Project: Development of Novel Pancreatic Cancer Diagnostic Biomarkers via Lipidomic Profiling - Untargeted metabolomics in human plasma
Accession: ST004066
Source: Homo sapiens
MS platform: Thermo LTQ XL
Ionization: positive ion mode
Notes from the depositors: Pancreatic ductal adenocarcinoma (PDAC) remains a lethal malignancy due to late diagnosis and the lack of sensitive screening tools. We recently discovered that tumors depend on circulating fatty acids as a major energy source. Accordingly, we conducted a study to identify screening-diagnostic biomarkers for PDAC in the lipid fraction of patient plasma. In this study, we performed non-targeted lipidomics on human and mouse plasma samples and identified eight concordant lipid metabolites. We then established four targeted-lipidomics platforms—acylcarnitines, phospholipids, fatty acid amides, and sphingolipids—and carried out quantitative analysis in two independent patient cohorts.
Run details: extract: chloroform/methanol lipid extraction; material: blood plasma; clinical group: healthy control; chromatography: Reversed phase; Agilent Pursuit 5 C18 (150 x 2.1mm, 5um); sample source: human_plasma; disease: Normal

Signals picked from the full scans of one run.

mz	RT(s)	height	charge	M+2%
344.314	386	2.8e5	-	-
157.082	386	1.1e5	-	-
185.099	386	1.5e5	-	-
281.171	386	1.4e5	-	-
199.168	386	1.3e5	-	-
143.045	388	1.0e5	-	-
782.567	389	5.0e5	1	-
185.092	391	1.7e5	-	-
758.566	396	1.0e6	1	12
143.045	403	1.6e5	-	-
242.283	403	6.4e5	-	-
185.092	403	2.1e5	-	-
157.083	403	1.8e5	-	-
83.046	403	1.7e5	-	-
429.370	404	3.1e5	-	-
379.352	406	1.3e6	1	-
784.581	412	1.8e6	1	-
792.585	412	2.6e5	-	-
61.064	414	3.5e6	-	-
452.480	414	1.6e6	1	-
369.349	414	6.6e5	-	-
474.462	414	2.8e5	-	-
742.570	415	5.4e5	-	-
315.078	415	2.9e5	-	-
768.587	416	8.2e5	1	-
426.355	416	3.9e5	-	-
281.171	417	5.0e5	-	-
391.281	417	2.1e5	-	-
258.278	418	2.7e6	1	-
260.192	418	3.1e5	-	-
157.082	418	2.6e5	-	-
149.116	419	1.4e5	-	-
731.603	421	2.4e5	-	-
834.597	423	1.8e5	-	-
760.583	427	7.2e5	1	-
810.597	434	2.9e5	1	-
786.598	441	6.4e5	1	-
391.282	450	1.7e5	-	-
171.098	452	1.3e5	-	-
149.116	456	1.5e5	-	-
812.613	458	2.8e5	-	-
480.511	463	1.5e6	1	-
391.282	470	2.2e5	-	-
279.158	470	1.7e5	-	-
149.116	470	1.7e5	-	-
276.215	470	1.7e5	-	-
759.634	475	3.6e5	-	-
760.638	477	1.8e5	-	-
494.527	479	1.5e5	-	-
115.014	480	1.7e5	-	-
421.399	482	1.5e5	-	-
788.613	483	3.3e5	1	-
785.650	486	1.7e5	-	-
259.280	489	1.5e5	-	-
811.665	489	2.6e5	-	-
358.330	493	1.5e5	-	-
259.281	497	1.9e5	-	-
276.215	499	1.8e5	-	-
171.098	500	1.6e5	-	-
391.282	500	2.5e5	-	-
259.280	504	1.6e5	-	-
171.098	509	1.6e5	-	-
115.014	514	1.8e5	-	-
171.098	516	1.7e5	-	-
293.096	518	2.9e5	-	-
272.294	520	5.5e5	-	-
508.543	523	1.5e6	1	-
369.350	529	7.6e5	-	-
466.496	529	2.5e5	-	-
195.035	530	3.5e5	-	-
370.353	533	1.8e5	-	-
813.681	543	3.9e5	1	-
787.665	543	3.1e5	-	-
104.114	546	1.9e5	-	-
115.014	556	2.0e5	-	-
276.216	557	1.7e5	-	-
104.114	560	1.7e5	-	-
463.445	564	5.8e5	-	-
391.282	569	2.4e5	-	-
104.114	570	1.9e5	-	-
260.192	571	3.1e5	-	-
373.348	581	1.1e6	-	-
171.098	582	2.1e5	-	-
372.345	583	4.8e6	-	-
536.574	602	6.2e5	-	-
270.314	606	2.3e6	1	-
494.536	612	4.6e5	-	-
287.312	616	1.4e6	-	-
286.309	619	7.3e6	-	-
494.563	633	6.3e5	-	-
158.963	654	2.5e5	-	-
369.349	681	6.2e5	-	-
209.051	696	9.2e5	-	-
226.950	696	3.2e5	-	-
367.334	707	2.6e5	-	-
391.282	708	2.0e5	-	-
522.558	719	5.0e5	-	-
370.353	739	1.9e5	-	-
287.313	743	1.8e5	-	-
104.114	743	2.1e5	-	-
